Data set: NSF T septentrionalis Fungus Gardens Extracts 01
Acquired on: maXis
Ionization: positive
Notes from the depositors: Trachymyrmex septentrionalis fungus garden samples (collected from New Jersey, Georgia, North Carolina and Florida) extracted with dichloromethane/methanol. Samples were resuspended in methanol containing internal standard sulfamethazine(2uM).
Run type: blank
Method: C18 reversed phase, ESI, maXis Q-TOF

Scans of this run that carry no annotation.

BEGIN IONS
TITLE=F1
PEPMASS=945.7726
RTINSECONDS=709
179.106 76
249.109 111
255.214 96
373.126 112
470.337 91
599.514 84
641.507 107
661.487 69
664.422 73
729.606 85
778.696 93
806.595 102
815.687 88
838.895 176
880.712 80
911.729 72
943.693 92
945.778 999
END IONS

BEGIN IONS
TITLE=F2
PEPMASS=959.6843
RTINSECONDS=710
180.079 90
217.102 83
315.236 117
349.252 102
415.307 103
427.070 80
604.444 123
687.633 112
750.651 88
786.588 77
835.579 147
890.638 84
901.724 999
902.359 89
902.725 811
903.743 255
904.743 137
955.736 77
END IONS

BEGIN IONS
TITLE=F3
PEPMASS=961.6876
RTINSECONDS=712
344.158 101
470.314 83
539.355 91
565.169 126
577.458 98
581.296 88
622.501 148
765.500 139
791.498 117
899.700 92
901.711 999
902.738 880
902.863 89
903.264 86
903.736 425
904.739 133
905.718 98
947.048 151
END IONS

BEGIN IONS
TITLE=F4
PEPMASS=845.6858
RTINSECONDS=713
402.298 141
563.423 176
617.501 135
649.083 191
700.627 139
707.643 133
711.535 139
717.636 164
729.618 261
769.035 187
778.873 147
784.718 139
797.545 182
807.989 338
842.607 195
843.582 431
844.048 224
845.692 999
END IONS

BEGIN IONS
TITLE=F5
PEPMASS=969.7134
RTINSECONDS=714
300.073 96
377.130 191
400.986 110
553.412 99
670.962 103
793.510 99
819.600 127
847.713 114
855.752 103
858.638 103
901.727 999
902.712 269
903.735 160
965.805 100
967.034 113
967.629 116
967.758 161
968.198 150
END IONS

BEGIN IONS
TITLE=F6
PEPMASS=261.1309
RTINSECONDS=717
184.095 105
206.133 55
224.123 75
234.079 65
245.122 78
259.114 175
261.129 999
END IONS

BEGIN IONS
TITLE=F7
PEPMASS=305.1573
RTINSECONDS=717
167.996 42
181.111 149
194.874 79
212.241 98
236.908 165
251.906 92
285.192 86
289.147 37
302.093 40
305.157 999
END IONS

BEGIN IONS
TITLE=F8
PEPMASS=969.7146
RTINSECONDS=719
184.888 152
217.108 182
235.256 171
355.065 201
479.328 163
488.380 148
534.968 163
552.348 161
621.488 140
640.986 205
669.971 157
674.225 157
901.723 999
902.731 300
903.721 182
909.549 169
967.621 282
967.871 163
END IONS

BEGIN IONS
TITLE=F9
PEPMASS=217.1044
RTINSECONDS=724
187.133 59
217.106 999
END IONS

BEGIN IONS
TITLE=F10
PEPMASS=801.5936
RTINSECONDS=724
207.170 24
209.040 33
215.180 25
223.063 119
226.091 24
237.078 999
238.080 175
239.070 34
311.096 143
342.016 41
355.074 28
357.136 24
395.025 27
429.085 24
465.016 24
717.455 23
746.421 24
799.477 28
END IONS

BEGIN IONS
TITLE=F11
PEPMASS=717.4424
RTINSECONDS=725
237.077 146
238.077 158
240.105 80
253.143 91
437.201 94
438.803 79
462.205 228
552.518 90
575.498 174
577.516 350
578.524 122
599.508 85
603.527 118
616.493 95
621.479 91
700.618 78
715.663 135
717.443 999
END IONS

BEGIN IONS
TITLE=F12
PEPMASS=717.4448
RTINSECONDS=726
215.140 81
239.237 93
241.237 98
260.242 97
265.251 86
301.135 82
313.271 97
389.926 117
437.193 172
461.208 271
462.211 158
575.507 454
576.512 109
577.517 999
578.522 184
698.645 86
715.510 152
717.446 833
END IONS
